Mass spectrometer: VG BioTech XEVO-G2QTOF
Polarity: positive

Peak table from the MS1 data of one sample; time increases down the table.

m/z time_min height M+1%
90.005 13.06 1.5e2 -
147.930 13.06 1.5e2 -
128.974 13.07 2.1e2 -
274.862 13.07 1.9e2 -
285.874 13.07 1.8e2 -
199.988 13.08 4.8e2 -
159.962 13.08 4.7e2 -
156.966 13.08 4.0e2 -
144.984 13.08 2.1e2 -
140.997 13.08 1.5e2 -
139.963 13.09 4.3e2 -
193.930 13.09 2.5e2 -
114.970 13.13 2.9e2 -
147.971 13.13 1.9e2 -
111.968 13.13 1.8e2 -
112.955 13.13 1.7e2 -
170.965 13.13 1.6e2 -
149.990 13.14 1.9e2 -
183.983 13.15 2.0e2 -
143.042 13.15 1.3e2 -
258.880 13.16 1.9e2 -
200.975 13.16 1.8e2 -
117.937 13.16 1.6e2 -
126.956 13.16 1.3e2 -
163.939 13.16 1.3e2 -
140.993 13.17 2.7e2 -
128.970 13.17 1.9e2 -
127.970 13.17 1.6e2 -
152.995 13.17 1.3e2 -
153.126 13.18 1.5e2 -
111.520 13.18 1.4e2 -
231.898 13.18 1.3e2 -
197.991 13.18 1.2e2 -
183.987 13.20 4.2e2 -
89.939 13.20 1.4e2 -
184.960 13.20 1.8e2 -
287.889 13.22 1.5e2 -
141.982 13.23 2.5e2 -
276.895 13.23 1.4e2 -
114.960 13.26 1.8e2 -
